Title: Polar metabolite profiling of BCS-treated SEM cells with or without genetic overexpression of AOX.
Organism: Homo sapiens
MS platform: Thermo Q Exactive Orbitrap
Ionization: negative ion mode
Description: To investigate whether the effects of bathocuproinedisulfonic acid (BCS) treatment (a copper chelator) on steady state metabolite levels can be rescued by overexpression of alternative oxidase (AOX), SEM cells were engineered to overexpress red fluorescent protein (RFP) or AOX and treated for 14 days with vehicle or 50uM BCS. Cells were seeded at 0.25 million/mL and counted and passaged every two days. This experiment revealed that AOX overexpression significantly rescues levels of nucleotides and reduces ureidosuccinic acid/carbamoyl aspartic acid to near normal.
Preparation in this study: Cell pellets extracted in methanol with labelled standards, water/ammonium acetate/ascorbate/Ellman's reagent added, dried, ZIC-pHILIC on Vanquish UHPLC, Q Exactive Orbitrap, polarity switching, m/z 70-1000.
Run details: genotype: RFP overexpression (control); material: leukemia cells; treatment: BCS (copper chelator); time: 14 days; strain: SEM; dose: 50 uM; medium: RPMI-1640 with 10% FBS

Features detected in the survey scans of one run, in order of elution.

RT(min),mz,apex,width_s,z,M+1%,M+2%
12.49,349.041,1.5e5,8,-,-,-
12.49,139.023,1.5e5,81,-,-,-
12.49,174.013,1.3e5,11,-,-,-
12.49,144.111,1.3e5,327,-,-,-
12.49,339.057,1.1e5,12,-,-,-
12.49,127.076,9.4e4,328,-,-,-
12.49,653.130,7.5e4,8,-,-,-
12.49,354.960,7.2e4,9,1,10,-
12.49,356.976,7.2e4,19,-,-,-
12.49,96.009,7.0e4,239,-,-,-
12.51,319.031,2.7e5,13,-,-,-
12.52,112.988,1.9e5,8,-,-,-
12.52,201.113,1.3e5,327,-,-,-
12.52,185.112,1.2e5,334,-,-,-
12.52,182.009,1.1e5,17,-,-,-
12.52,259.961,8.5e4,11,-,-,-
12.52,213.150,6.9e4,321,-,-,-
12.52,133.014,6.6e4,91,-,-,-
12.52,153.092,6.3e4,324,-,-,-
12.52,257.239,5.8e4,6,-,-,-
12.54,173.082,9.5e4,322,-,-,-
12.54,166.015,6.7e4,175,-,-,-
12.54,263.475,6.4e4,5,-,-,-
12.54,223.134,5.8e4,56,-,-,-
12.54,161.036,5.7e4,166,-,-,-
12.54,197.968,5.6e4,6,-,-,-
12.56,396.961,1.5e5,3,-,-,-
12.56,257.981,7.4e4,3,-,-,-
12.56,359.043,7.1e4,5,-,-,-
12.57,137.024,9.5e4,325,-,-,-
12.57,146.025,9.0e4,328,-,-,-
12.57,193.008,5.9e4,81,-,-,-
12.59,112.988,2.4e5,108,-,-,-
12.59,71.014,1.2e5,321,-,-,-
12.59,131.071,8.0e4,322,-,-,-
12.59,96.960,7.9e4,43,-,-,-
12.59,130.051,5.8e4,319,-,-,-
12.62,89.024,7.9e5,12,-,-,-
12.62,103.040,6.7e4,324,-,-,-
12.62,111.020,6.6e4,321,-,-,-
12.62,112.999,6.2e4,185,-,-,-
12.64,422.087,1.1e5,10,-,-,-
12.65,98.967,5.9e4,124,-,-,-
12.67,87.009,3.1e5,316,-,-,-
12.70,147.030,3.9e5,265,-,-,-
12.70,257.981,3.7e5,4,-,-,-
12.70,306.985,3.2e5,3,-,-,-
12.70,351.057,2.1e5,3,1,16,-
12.70,359.042,1.8e5,3,-,-,-
12.70,364.991,1.8e5,3,-,-,-
12.70,177.029,1.7e5,34,-,-,-
12.70,175.017,9.7e4,5,-,-,-
12.70,187.061,5.8e4,283,-,-,-
12.72,565.098,5.8e4,28,-,-,-
12.72,367.052,1.4e5,34,-,-,-
12.75,166.040,8.2e4,328,-,-,-
12.75,170.028,7.3e4,328,-,-,-
12.77,392.047,1.6e5,20,-,-,-
12.77,184.961,6.7e4,235,-,-,-
12.80,116.983,7.6e5,22,1,4,-
12.80,75.009,5.3e5,48,-,-,-
12.80,172.025,2.6e5,22,-,-,-
12.80,125.024,1.5e5,25,-,-,-
12.83,216.015,1.1e6,19,1,8,-
12.85,337.041,1.1e5,14,1,14,-
12.88,145.123,5.6e4,319,-,-,-
12.90,312.036,6.8e5,15,1,14,-
12.92,356.026,6.2e4,16,-,-,-
12.96,161.894,1.4e5,37,-,-,-
12.96,159.103,6.6e4,322,-,-,-
13.00,579.028,1.7e5,9,1,16,-
13.00,565.935,7.7e4,17,-,-,-
13.01,240.871,9.7e5,30,-,-,-
13.01,521.983,9.5e5,17,1,12,-
13.01,237.871,6.3e5,31,-,-,-
13.01,234.872,6.0e5,31,-,-,-
13.01,349.041,5.6e5,16,1,13,-
13.01,543.951,4.9e5,17,1,24,15
13.01,242.873,3.9e5,26,-,-,-
13.01,162.893,3.7e5,34,-,-,-
13.01,160.893,2.6e5,29,-,-,-
13.01,159.894,2.3e5,42,-,-,-
13.01,271.473,1.3e5,17,2,21,-
13.01,414.888,5.6e4,25,-,-,-
13.03,238.870,6.9e5,31,-,-,-
13.03,156.895,2.2e5,34,-,-,-
13.03,164.895,1.6e5,29,-,-,-
13.03,158.893,1.4e5,31,-,-,-
13.03,316.847,1.1e5,30,-,-,-
13.03,137.036,8.1e4,324,-,-,-
13.03,314.847,5.5e4,33,-,-,-
13.06,318.848,1.2e5,30,-,-,-
13.08,189.004,1.1e6,12,1,7,-
13.08,239.871,3.6e5,32,-,-,-
13.11,236.870,3.8e5,32,-,-,-
13.11,229.959,1.9e5,21,-,-,-
13.11,315.848,9.4e4,26,-,-,-
13.14,208.976,6.7e4,11,-,-,-
13.16,347.026,3.2e5,16,1,15,-
13.19,115.076,7.2e5,45,-,-,-
13.24,161.046,6.4e4,319,-,-,-
13.27,215.997,9.7e4,17,-,-,-
13.29,337.041,5.8e4,10,-,-,-
13.34,145.014,1.9e5,167,-,-,-
13.42,294.179,6.2e4,312,-,-,-
13.53,231.948,1.1e5,15,-,-,-
13.55,75.009,5.3e5,64,-,-,-
13.55,145.098,6.1e4,20,-,-,-
13.58,153.112,1.3e5,22,-,-,-
13.62,345.058,1.3e5,11,-,-,-
13.65,364.027,9.8e4,11,-,-,-
13.65,447.942,8.7e4,9,-,-,-
13.65,216.051,8.0e4,9,-,-,-
13.67,342.045,3.8e5,11,1,11,-
13.67,240.051,2.1e5,9,1,16,-
13.68,289.020,8.6e4,12,-,-,-
13.68,159.527,7.4e4,11,-,-,-
13.68,198.954,7.1e4,283,-,-,-
13.71,89.024,8.1e5,57,-,-,-
13.71,169.087,1.1e5,327,-,-,-
13.73,74.991,1.9e5,347,-,-,-
13.94,89.024,7.5e5,19,-,-,-
13.99,92.022,1.1e5,337,-,-,-
14.04,237.124,1.2e5,325,-,-,-
14.07,195.086,2.4e5,22,1,7,-
14.09,115.076,6.8e5,75,-,-,-
14.09,131.083,5.0e5,18,-,-,-
14.09,369.198,1.3e5,14,1,15,-
14.09,347.026,1.2e5,18,1,17,-
14.09,379.206,1.0e5,14,-,-,-
14.09,178.060,9.5e4,20,-,-,-
14.09,235.079,7.3e4,23,-,-,-
14.09,156.078,6.2e4,17,-,-,-
14.12,143.108,8.6e5,307,-,-,-
14.12,121.029,7.1e5,203,-,-,-
14.12,154.947,1.7e5,268,-,-,-
14.12,199.098,9.2e4,324,-,-,-
14.14,183.113,1.2e6,18,-,-,-
14.14,138.093,1.7e5,18,-,-,-
14.14,174.108,1.7e5,20,-,-,-
14.14,182.109,6.7e4,15,-,-,-
14.17,205.095,1.1e5,20,-,-,-
14.20,232.925,8.6e4,218,-,-,-
14.27,89.024,7.4e5,291,-,-,-
14.27,257.981,2.2e5,3,-,-,-
14.27,306.985,2.1e5,7,1,10,-
14.27,364.991,7.1e4,8,-,-,-
14.32,274.950,7.1e4,25,-,-,-
14.35,116.928,6.6e5,30,-,-,-
14.35,117.929,7.1e4,37,-,-,-
14.38,272.883,2.6e5,33,-,-,-
14.38,273.883,5.9e4,30,-,-,-
14.40,194.906,8.6e5,47,-,-,-
14.40,195.906,1.4e5,45,-,-,-
14.51,254.981,3.1e5,13,1,8,5
14.64,99.045,5.5e4,321,-,-,-
14.66,111.009,3.5e5,27,-,-,-
14.97,135.945,1.9e5,253,-,-,-
15.02,254.981,1.0e5,13,-,-,-
15.05,129.019,4.6e5,9,-,-,-
15.08,279.233,7.2e4,3,-,-,-
15.13,111.009,3.1e5,27,-,-,-
15.13,93.019,6.6e4,9,-,-,-
15.16,238.892,1.0e5,18,-,-,-
15.23,213.982,1.4e5,25,-,-,-
15.26,111.009,3.0e5,258,-,-,-
15.26,258.921,1.1e5,252,-,-,-
15.29,413.958,5.8e4,17,1,20,-
15.34,87.045,3.5e5,98,-,-,-
15.36,166.054,1.9e5,316,-,-,-
15.52,141.002,6.4e4,14,-,-,-
15.55,444.947,1.1e5,19,1,23,17
15.55,335.008,6.4e4,22,-,-,-
15.73,75.009,3.9e5,78,-,-,-
15.75,135.945,2.1e5,147,-,-,-
15.75,137.941,7.5e4,307,-,-,-
15.75,351.003,6.0e4,15,-,-,-
15.81,306.985,1.5e5,3,-,-,-
15.83,271.987,6.3e4,14,-,-,-
15.86,406.902,1.2e5,137,-,-,-
15.94,115.076,6.8e5,22,-,-,-
16.09,156.943,9.0e4,215,-,-,-
16.14,112.988,1.1e5,136,-,-,-
16.14,173.958,6.2e4,215,-,-,-
16.22,93.019,7.1e4,80,-,-,-
16.38,279.233,6.5e4,3,-,-,-
16.54,328.925,1.7e5,154,-,-,-
16.59,172.958,5.0e5,270,-,-,-
16.64,90.971,1.2e5,316,-,-,-
16.77,93.019,5.8e4,78,-,-,-
16.84,314.886,7.0e4,144,-,-,-
16.90,250.948,1.3e5,134,-,-,-
17.08,115.076,6.6e5,77,-,-,-
17.26,172.970,9.0e4,117,-,-,-
17.29,254.919,8.3e4,81,-,-,-
17.32,281.248,2.1e5,3,1,23,-
17.32,279.233,9.9e4,3,-,-,-
17.42,396.960,5.6e4,25,1,23,-
17.49,395.968,8.9e4,26,-,-,-
17.50,154.960,7.7e4,105,-,-,-
